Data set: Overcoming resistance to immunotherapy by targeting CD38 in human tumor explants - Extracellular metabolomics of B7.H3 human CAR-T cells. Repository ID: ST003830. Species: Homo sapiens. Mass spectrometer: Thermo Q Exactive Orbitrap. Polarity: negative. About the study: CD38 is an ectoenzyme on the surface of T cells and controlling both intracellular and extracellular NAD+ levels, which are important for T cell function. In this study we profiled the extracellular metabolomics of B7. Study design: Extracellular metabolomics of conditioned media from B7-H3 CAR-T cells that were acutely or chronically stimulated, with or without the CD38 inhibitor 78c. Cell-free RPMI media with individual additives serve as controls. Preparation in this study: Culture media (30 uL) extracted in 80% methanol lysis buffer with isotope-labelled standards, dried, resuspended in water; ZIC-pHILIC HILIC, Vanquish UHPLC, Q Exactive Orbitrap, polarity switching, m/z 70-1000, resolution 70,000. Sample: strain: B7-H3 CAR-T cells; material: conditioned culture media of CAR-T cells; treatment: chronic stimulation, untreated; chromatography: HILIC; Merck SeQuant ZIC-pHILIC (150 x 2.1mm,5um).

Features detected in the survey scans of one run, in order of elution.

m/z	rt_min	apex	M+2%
94.993	14.19	3.8e5	-
105.019	14.19	3.1e5	-
116.928	14.25	7.7e5	-
164.056	14.25	3.6e5	-
391.179	14.30	6.6e5	-
155.947	14.30	3.0e5	-
173.957	14.34	1.0e6	-
235.078	14.34	6.6e5	-
232.924	14.36	1.7e6	-
130.087	14.36	1.0e6	-
174.954	14.36	6.7e5	-
233.924	14.36	2.7e5	-
313.930	14.38	3.5e5	-
235.953	14.38	3.1e5	-
301.050	14.42	3.0e5	-
232.976	14.44	3.8e5	-
286.911	14.46	2.9e5	-
187.120	14.48	1.1e6	-
95.980	14.48	8.8e5	-
208.934	14.48	7.4e5	-
210.931	14.48	3.1e5	-
272.992	14.50	3.9e5	-
347.025	14.52	1.6e6	3
292.891	14.52	4.1e5	-
116.983	14.58	3.2e5	-
333.046	14.68	3.1e5	-
198.954	14.70	8.9e5	-
242.961	14.70	3.0e5	-
117.928	14.70	2.5e5	-
350.860	14.71	1.2e6	16
196.903	14.71	7.4e5	-
270.888	14.71	3.4e5	-
195.905	14.75	2.7e6	3
116.928	14.75	2.3e6	-
273.882	14.75	1.3e6	7
435.045	14.75	9.0e5	-
192.911	14.75	8.2e5	-
274.880	14.75	5.5e5	-
95.980	14.85	8.3e5	-
299.004	14.85	3.1e5	-
149.009	14.87	5.9e5	-
96.977	14.97	5.5e5	-
114.933	15.03	8.2e5	-
124.040	15.07	8.1e5	-
130.087	15.11	9.1e5	-
298.913	15.11	4.4e5	-
130.087	15.28	8.9e5	-
113.024	15.28	7.6e5	-
170.997	15.28	3.3e5	-
244.534	15.32	9.3e5	-
258.920	15.34	8.2e5	-
490.077	15.34	5.3e5	-
184.000	15.34	4.0e5	-
252.924	15.36	4.1e5	-
174.947	15.36	3.7e5	-
234.913	15.36	2.8e5	-
294.993	15.36	2.5e5	-
238.891	15.42	1.5e6	-
260.873	15.42	3.2e5	-
474.842	15.50	3.1e5	-
336.898	15.52	6.8e5	-
396.865	15.52	2.7e5	17
137.940	15.56	2.7e5	-
130.087	15.60	8.7e5	-
94.993	15.60	4.3e5	-
406.902	15.62	1.1e6	12
95.980	15.62	7.7e5	-
135.945	15.62	6.8e5	-
484.879	15.62	5.1e5	-
276.931	15.62	4.6e5	-
95.980	15.82	7.1e5	-
328.925	15.84	6.0e5	-
310.902	15.90	4.6e5	-
135.030	15.94	1.3e6	-
133.014	15.94	3.6e5	-
239.016	15.94	2.7e5	-
105.019	15.94	2.6e5	-
128.035	15.98	1.9e6	-
94.993	16.25	4.7e5	-
128.035	16.31	1.9e6	-
124.040	16.31	7.6e5	-
194.939	16.31	2.7e5	-
130.087	16.33	8.8e5	-
94.993	16.35	4.9e5	-
130.087	16.39	8.5e5	-
95.980	16.39	7.2e5	-
314.886	16.41	2.5e5	-
124.040	16.47	7.0e5	-
270.007	16.53	5.0e5	-
250.947	16.59	4.2e5	-
130.087	16.71	7.7e5	-
100.985	16.75	1.1e6	-
95.980	16.77	6.9e5	-
130.087	16.81	7.1e5	-
320.895	16.81	3.4e5	-
116.928	16.87	9.5e5	-
94.993	16.93	5.6e5	-
130.087	16.95	8.1e5	-
116.928	16.97	9.9e5	-
128.035	17.03	1.8e6	-
96.969	17.03	8.0e5	-
100.985	17.07	1.3e6	-
162.960	17.12	1.1e6	-
130.087	17.14	7.4e5	-
165.019	17.14	3.9e5	-
116.928	17.16	1.0e6	-
94.993	17.16	6.1e5	-
172.970	17.16	4.1e5	-
154.959	17.16	2.6e5	-
313.930	17.18	3.2e5	-
244.905	17.26	3.3e5	-
350.870	17.30	2.9e5	-
128.035	17.36	1.9e6	-
96.977	17.36	4.6e5	-
94.993	17.38	6.5e5	-
130.087	17.46	9.4e5	-
91.040	17.46	5.9e5	-
200.957	17.48	4.4e5	-
120.972	17.48	2.8e5	-
306.921	17.50	4.1e5	-
294.920	17.54	1.3e6	-
246.897	17.54	9.5e5	-
286.890	17.54	8.8e5	-
417.861	17.54	6.4e5	-
185.975	17.54	2.9e5	-
180.926	17.56	1.2e6	-
220.918	17.56	5.6e5	-
162.952	17.57	1.8e6	-
256.926	17.57	1.6e6	-
352.861	17.57	8.2e5	-
228.942	17.59	1.7e6	-
724.773	17.59	7.0e5	-
288.887	17.59	3.2e5	-
74.962	17.59	2.6e5	-
185.971	17.61	9.1e5	-
667.282	17.61	8.7e5	-
759.761	17.61	8.3e5	-
81.015	17.61	5.7e5	-
489.852	17.61	5.3e5	-
813.736	17.63	2.5e6	-
270.942	17.63	1.3e6	-
188.956	17.63	1.1e6	-
95.980	17.63	1.1e6	-
228.947	17.63	8.9e5	-
96.977	17.63	6.9e5	-
923.364	17.63	6.2e5	-
230.947	17.63	5.2e5	-
84.990	17.63	4.8e5	-
458.825	17.63	3.8e5	-
162.953	17.65	2.2e6	-
303.908	17.65	1.5e6	-
171.960	17.65	1.5e6	-
100.001	17.65	1.3e6	-
356.903	17.65	1.1e6	-
162.969	17.65	9.4e5	-
101.989	17.65	8.9e5	-
653.794	17.65	8.7e5	-
207.953	17.65	8.6e5	-
655.790	17.65	8.1e5	-
814.237	17.65	5.7e5	-
245.958	17.65	5.4e5	-
180.970	17.65	4.6e5	-
296.907	17.67	2.7e6	-
295.404	17.67	2.4e6	-
277.924	17.67	2.4e6	-
228.919	17.67	1.9e6	-
931.024	17.67	1.9e6	-
719.430	17.67	1.5e6	-
420.863	17.67	1.1e6	-
416.898	17.67	9.2e5	-
268.908	17.67	8.8e5	-
237.931	17.67	8.1e5	-
687.280	17.67	7.5e5	-
720.266	17.67	7.2e5	-
103.411	17.67	7.1e5	-
803.743	17.67	6.7e5	-
910.713	17.67	6.4e5	-
811.737	17.67	6.3e5	-
229.024	17.67	4.1e5	-
296.918	17.69	2.2e6	-
601.804	17.69	2.0e6	-
134.973	17.69	1.9e6	-
845.394	17.69	1.6e6	-
661.449	17.69	1.5e6	-
984.174	17.69	1.4e6	-
790.074	17.69	1.3e6	-
376.906	17.69	1.2e6	-
768.083	17.69	1.1e6	-
886.727	17.69	1.0e6	-
373.884	17.69	7.7e5	-
833.745	17.69	7.3e5	-
697.441	17.69	7.2e5	-
708.274	17.69	6.2e5	-
858.730	17.69	5.4e5	-
966.013	17.71	2.1e6	-
789.740	17.71	2.1e6	-
767.750	17.71	2.0e6	-
156.955	17.71	1.7e6	-
294.920	17.71	1.5e6	-
310.934	17.71	1.5e6	-
